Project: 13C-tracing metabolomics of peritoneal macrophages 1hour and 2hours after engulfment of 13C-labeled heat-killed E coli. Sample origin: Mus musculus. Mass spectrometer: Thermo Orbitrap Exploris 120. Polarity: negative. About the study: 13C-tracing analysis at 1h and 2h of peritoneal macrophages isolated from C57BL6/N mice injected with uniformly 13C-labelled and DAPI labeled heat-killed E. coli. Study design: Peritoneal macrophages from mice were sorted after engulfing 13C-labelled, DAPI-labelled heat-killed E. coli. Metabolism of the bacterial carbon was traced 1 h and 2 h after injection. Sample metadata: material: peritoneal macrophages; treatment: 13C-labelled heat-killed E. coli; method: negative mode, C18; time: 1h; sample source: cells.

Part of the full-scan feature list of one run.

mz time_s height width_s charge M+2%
94.981 10 7.9e4 14 - -
160.893 11 1.8e5 8 - -
136.892 11 1.5e5 2 - -
141.017 11 5.9e5 4 - -
80.917 11 3.7e5 1 - -
98.025 11 8.3e4 2 - -
112.986 12 2.9e5 4 - -
103.040 12 2.6e5 3 - -
93.021 12 9.8e4 3 - -
126.965 12 4.1e5 3 - -
159.894 12 1.6e5 4 - -
112.986 13 2.9e5 2 - -
162.893 13 2.6e5 3 - -
80.002 13 7.5e4 19 - -
83.025 13 2.4e5 5 - -
80.917 14 3.6e5 5 - -
114.934 14 1.0e5 5 - -
80.917 14 3.5e5 2 - -
101.024 14 1.6e5 6 - -
112.986 15 3.0e5 2 - -
161.894 15 1.0e5 8 - -
234.976 15 7.2e5 2 - -
141.017 15 5.7e5 3 - -
162.893 15 2.6e5 2 - -
158.893 15 1.0e5 3 - -
126.965 15 4.3e5 2 - -
103.040 15 2.9e5 2 - -
83.025 15 2.4e5 4 - -
120.032 16 2.6e5 7 - -
98.025 16 8.5e4 7 - -
75.009 16 1.2e5 11 - -
159.894 16 1.6e5 3 - -
136.892 16 1.5e5 5 - -
234.976 17 7.2e5 1 - -
134.895 17 5.1e5 4 - -
103.040 17 2.9e5 2 - -
68.014 17 1.2e5 1 - -
134.895 17 4.0e5 2 - -
112.986 18 3.1e5 4 - -
136.892 18 1.6e5 2 - -
68.014 18 1.1e5 4 - -
158.893 18 8.9e4 3 - -
162.893 18 2.5e5 2 - -
126.965 19 4.4e5 1 - -
114.934 19 1.1e5 3 - -
94.981 19 7.4e4 4 - -
141.017 19 5.9e5 3 - -
141.017 20 5.7e5 2 - -
112.986 20 3.0e5 2 1 -
101.024 20 1.6e5 2 - -
234.976 21 7.1e5 2 - -
126.965 21 4.2e5 2 - -
80.917 21 3.8e5 2 - -
93.021 21 1.0e5 7 - -
134.895 21 5.3e5 3 - -
83.025 21 2.3e5 3 - -
103.040 22 2.9e5 2 - -
75.009 22 1.1e5 2 - -
98.025 22 9.2e4 2 - -
160.893 22 1.7e5 9 - -
68.014 22 1.1e5 4 - -
158.893 22 9.8e4 4 - -
217.003 22 4.2e5 4 - -
162.893 22 2.5e5 8 - -
93.021 22 1.0e5 4 - -
127.001 23 3.6e5 1 - -
136.892 23 1.3e5 2 - -
112.986 23 3.1e5 2 - -
159.894 23 1.7e5 8 - -
136.892 23 1.4e5 2 - -
75.009 23 1.1e5 2 - -
114.934 23 1.0e5 6 - -
78.919 24 3.7e5 7 - -
83.025 24 2.3e5 3 - -
885.550 24 1.2e5 2 1 15
722.513 24 9.5e4 2 1 13
773.534 24 9.4e4 2 1 19
98.025 24 9.1e4 4 - -
788.545 24 6.8e4 2 1 -
786.529 24 6.7e4 2 1 -
126.965 24 4.3e5 3 - -
120.032 24 2.6e5 4 - -
101.024 24 1.5e5 1 - -
136.892 24 1.3e5 1 - -
116.972 25 1.1e5 4 - -
141.017 25 6.1e5 4 - -
112.986 25 3.0e5 2 - -
75.009 25 1.2e5 3 - -
141.017 26 5.6e5 2 - -
93.021 26 9.8e4 3 - -
83.025 26 2.4e5 4 - -
98.025 26 8.5e4 1 - -
159.894 27 1.5e5 2 - -
161.894 27 9.7e4 2 - -
103.040 27 2.8e5 1 - -
136.892 27 1.4e5 1 - -
112.986 28 3.0e5 2 - -
127.001 28 3.7e5 7 - -
75.009 28 9.9e4 1 - -
93.021 28 9.5e4 1 - -
141.017 29 6.3e5 1 - -
134.895 29 4.2e5 1 - -
114.934 29 9.1e4 4 - -
136.892 30 1.5e5 3 - -
141.017 30 5.6e5 4 - -
134.895 30 4.7e5 1 - -
162.893 30 2.5e5 6 - -
94.981 30 7.1e4 4 - -
217.003 30 4.4e5 6 - -
638.031 30 2.2e5 3 - -
216.854 30 1.8e5 1 - -
159.894 30 1.5e5 6 - -
143.916 30 4.1e5 1 - -
112.986 30 3.1e5 5 - -
319.014 30 2.0e5 3 2 -
579.027 30 1.5e5 2 - -
161.894 30 1.1e5 6 - -
368.985 31 4.9e5 2 - -
513.020 31 3.2e5 1 2 -
370.980 31 1.9e5 3 - -
369.983 31 1.7e5 2 - -
271.057 31 1.4e5 2 - -
264.952 31 1.1e5 3 - -
366.985 31 1.0e5 1 - -
160.038 31 8.7e4 10 - -
133.014 31 6.9e5 2 - -
512.022 31 4.0e5 1 - -
258.016 31 2.0e5 2 - -
173.499 31 1.9e5 3 - -
174.994 31 1.1e5 2 - -
166.994 31 1.0e5 29 - -
75.227 31 8.1e4 2 - -
503.036 31 6.9e5 2 2 -
273.073 31 5.8e5 1 - -
637.093 31 3.8e5 2 - -
353.995 31 3.5e5 3 - -
675.040 31 3.0e5 2 - -
143.083 31 2.1e5 2 - -
669.054 31 2.0e5 2 - -
71.011 31 1.3e5 1 - -
631.079 31 1.3e5 2 - -
931.184 31 1.3e5 1 - -
88.040 31 1.1e5 2 - -
677.541 31 9.6e4 2 - -
272.065 31 9.6e4 2 - -
254.994 31 8.4e4 3 - -
72.771 31 7.2e5 2 - -
261.073 31 6.8e5 2 - -
913.212 31 6.5e5 2 1 -
145.540 31 5.8e5 1 - -
247.094 31 5.4e5 2 - -
112.937 31 4.6e5 1 - -
289.068 31 4.6e5 3 - -
951.158 31 4.4e5 2 1 -
643.104 31 3.6e5 1 - -
605.157 31 2.5e5 2 - -
157.098 31 2.0e5 2 - -
187.072 31 1.8e5 2 - -
302.005 31 1.5e5 2 - -
269.009 31 1.5e5 2 - -
203.104 31 1.2e5 2 - -
327.015 31 1.1e5 2 - -
272.033 31 8.7e4 2 - -
256.001 31 8.3e4 3 - -
121.030 31 8.0e4 11 - -
73.022 31 6.9e4 1 - -
114.056 31 6.8e4 2 - -
532.996 31 6.6e4 2 - -
354.994 32 7.1e5 2 1 75
629.135 32 6.1e5 2 1 -
284.033 32 5.8e5 3 - -
164.510 32 5.0e5 2 - -
158.939 32 4.6e5 3 - -
165.010 32 3.8e5 2 - -
305.069 32 3.4e5 1 - -
502.119 32 3.0e5 1 - -
69.014 32 3.0e5 2 - -
721.068 32 2.8e5 2 - -
494.551 32 2.5e5 2 - -
272.000 32 1.9e5 2 - -
192.018 32 1.8e5 2 - -
668.055 32 1.8e5 2 2 -
72.770 32 1.7e5 2 - -
168.006 32 1.7e5 2 - -
969.131 32 1.7e5 2 - -
82.258 32 1.7e5 2 - -
204.051 32 1.7e5 1 - -
275.088 32 1.6e5 2 - -
115.040 32 1.5e5 14 - -
625.114 32 1.5e5 2 - -
459.066 32 1.3e5 2 - -
73.230 32 1.3e5 2 - -
505.989 32 1.2e5 3 - -
159.114 32 1.2e5 2 - -
135.043 32 1.2e5 39 - -
669.026 32 1.1e5 2 - -
87.045 32 1.0e5 1 - -
273.068 32 8.4e4 2 - -
199.170 32 6.8e4 2 - -
78.959 32 5.9e5 2 - -
302.534 32 5.1e5 2 - -
215.067 32 5.0e5 2 - -
540.066 32 4.3e5 2 - -
330.028 32 4.2e5 2 - -
120.032 32 4.1e5 60 - -
515.023 32 3.6e5 2 - -
613.140 32 2.8e5 2 - -
275.017 32 2.4e5 2 - -
308.978 32 1.7e5 3 - -
165.509 32 1.5e5 2 - -
190.036 32 1.5e5 2 - -
683.034 32 1.5e5 2 - -
161.022 32 1.4e5 4 - -
340.021 32 1.4e5 2 - -
368.999 32 1.2e5 5 - -
335.048 32 9.4e4 2 - -
418.963 32 8.3e4 2 - -
486.060 32 4.6e5 1 - -
442.017 32 3.9e5 3 - -
201.088 32 3.5e5 2 - -
663.060 32 2.3e5 2 - -
681.050 32 1.8e5 2 - -
343.008 32 1.6e5 3 - -
74.025 32 1.0e5 10 - -
636.085 33 5.1e5 2 - -
146.046 33 4.3e5 1 - -
551.113 33 3.8e5 2 - -
521.103 33 3.8e5 2 - -
661.062 33 2.5e5 1 - -
589.060 33 2.3e5 1 - -
335.035 33 2.2e5 1 - -
559.050 33 1.8e5 1 - -
66.010 33 1.4e5 30 - -
129.056 33 1.1e5 1 - -
112.015 33 1.0e5 2 - -
157.087 33 6.9e4 1 - -
284.911 33 3.7e5 2 - -
378.019 33 3.2e5 1 - -
757.045 33 3.1e5 1 - -
719.098 33 2.8e5 1 - -
68.014 33 1.9e5 3 - -
187.010 33 1.6e5 2 - -
433.012 33 1.0e5 1 - -
196.895 33 6.7e5 1 - -
83.025 33 3.0e5 3 - -
201.026 33 2.1e5 1 - -
448.989 33 2.0e5 1 - -
268.916 33 1.5e5 1 - -
98.025 33 1.3e5 6 - -
775.017 33 1.1e5 2 - -
168.991 33 6.2e5 2 - -
476.083 33 3.0e5 2 - -
741.067 33 2.9e5 1 - -
462.068 33 1.9e5 1 - -
546.966 33 1.2e5 1 - -
431.000 33 1.1e5 2 - -
855.021 33 9.9e4 1 - -
509.007 34 5.8e5 2 1 -
446.975 34 5.7e5 2 - -
112.937 34 5.1e5 3 - -
720.938 34 3.3e5 1 - -
157.863 34 3.1e5 2 - -
154.869 34 2.6e5 2 - -
156.866 34 2.4e5 2 - -
88.040 34 1.7e5 2 - -
454.977 34 1.6e5 1 - -
289.033 34 1.2e5 2 - -
308.006 34 1.2e5 2 - -
445.977 34 7.5e5 2 - -
426.022 34 7.3e5 4 - -
266.968 34 7.0e5 2 - -
326.989 34 6.9e5 2 - -
622.961 34 6.2e5 2 - -
640.934 34 3.9e5 2 1 -
606.984 34 3.3e5 2 - -
520.047 34 2.9e5 2 - -
425.081 34 2.3e5 3 - -
331.055 34 1.6e5 2 - -
354.984 34 1.3e5 2 - -
171.041 34 1.2e5 1 - -
380.940 34 1.1e5 2 - -
333.059 34 1.0e5 2 - -
412.882 34 6.5e5 2 - -
624.801 34 6.0e5 1 - -
196.951 34 5.5e5 2 - -
171.006 34 5.2e5 3 - -
526.824 34 5.1e5 1 - -
428.847 34 4.8e5 1 - -
412.870 34 4.3e5 2 - -
102.056 34 4.1e5 2 - -
197.895 34 3.5e5 2 - -
640.140 34 3.4e5 2 - -
510.847 34 3.1e5 2 - -
268.870 34 3.1e5 2 - -
441.972 34 2.7e5 2 - -
99.926 34 2.6e5 2 - -
166.975 34 2.3e5 2 - -
161.046 34 2.2e5 4 - -
188.056 34 2.2e5 2 - -
116.035 34 2.1e5 1 - -
274.105 34 2.1e5 3 - -
488.877 34 1.9e5 1 - -
114.020 34 1.8e5 2 - -
420.021 34 1.8e5 2 - -
350.870 34 1.7e5 2 - -
488.986 34 1.7e5 2 - -
424.966 34 1.5e5 1 - -
204.051 34 1.5e5 2 - -
268.983 34 1.4e5 1 - -
523.999 34 1.3e5 1 - -
364.945 34 1.3e5 2 - -
250.860 34 1.3e5 2 - -
294.928 34 1.2e5 1 - -
314.893 34 1.2e5 1 - -
147.959 34 1.1e5 4 - -
251.989 34 1.1e5 1 - -
449.975 34 1.1e5 2 - -
98.956 34 1.0e5 2 - -
85.029 34 6.5e5 2 - -
230.007 34 4.5e5 2 - -
445.053 34 3.4e5 2 - -
178.940 34 3.3e5 2 - -
337.078 34 3.3e5 2 - -
330.871 34 2.7e5 2 - -
267.072 34 2.3e5 2 - -
475.989 34 2.1e5 1 - -
93.021 34 2.0e5 5 - -
122.970 35 5.7e5 1 - -
342.060 35 4.1e5 2 - -
280.036 35 4.1e5 1 - -
165.040 35 3.8e5 2 - -
87.008 35 2.9e5 2 - -
442.980 35 2.6e5 2 - -
300.049 35 2.2e5 3 - -
510.086 35 2.1e5 2 - -
172.832 35 1.9e5 2 - -
213.017 35 1.5e5 2 - -
422.062 35 1.4e5 2 - -
198.893 35 1.1e5 2 - -
82.972 35 1.1e5 2 - -
105.019 35 4.4e5 2 - -
137.892 35 4.3e5 2 - -
117.019 35 4.1e5 3 - -
252.893 35 3.4e5 2 - -
231.099 35 3.3e5 2 - -
80.975 35 3.1e5 2 - -
206.870 35 2.9e5 2 - -
179.892 35 2.6e5 2 - -
208.867 35 2.3e5 2 - -
131.035 35 1.8e5 3 - -
174.017 35 1.7e5 2 - -
212.999 35 1.4e5 2 - -
151.874 35 1.3e5 2 - -
121.016 35 9.2e4 3 - -
168.043 35 7.0e5 1 - -
228.993 35 6.8e5 1 - -
126.965 35 6.3e5 13 - -
80.917 35 6.3e5 16 - -
211.001 35 6.0e5 1 - -
71.014 35 5.7e5 2 - -
236.078 35 5.5e5 2 - -
210.983 35 5.4e5 2 - -
242.991 35 5.1e5 2 - -
218.035 35 4.9e5 1 - -
511.247 35 4.3e5 1 - -
190.892 35 4.2e5 1 - -
164.839 35 4.0e5 1 - -
322.045 35 3.4e5 3 - -
274.141 35 3.2e5 1 - -
162.839 35 3.2e5 1 - -
217.083 35 3.0e5 3 - -
212.023 35 3.0e5 1 - -
273.002 35 2.4e5 1 - -
193.035 35 2.3e5 2 - -
294.029 35 2.3e5 1 - -
406.076 35 2.3e5 1 - -
325.092 35 2.1e5 2 - -
209.030 35 2.0e5 1 - -
254.890 35 2.0e5 2 - -
404.020 35 1.7e5 1 - -
249.055 35 1.4e5 2 - -
381.969 35 1.3e5 1 - -
162.843 35 6.2e5 1 - -
366.104 35 5.1e5 1 - -
379.971 35 3.9e5 1 - -
445.017 35 3.8e5 1 - -
287.052 35 3.3e5 1 - -
101.024 35 3.0e5 7 - -
260.089 35 2.9e5 3 - -
290.088 35 2.9e5 1 - -
404.053 35 2.9e5 1 - -
160.842 35 2.5e5 2 - -
166.835 35 2.4e5 1 - -
72.993 35 1.3e5 4 - -
198.918 36 5.6e5 2 - -
245.114 36 5.1e5 2 - -
246.109 36 4.6e5 1 - -
351.012 36 3.5e5 1 - -
368.985 36 3.3e5 1 - -
197.970 36 3.1e5 1 - -
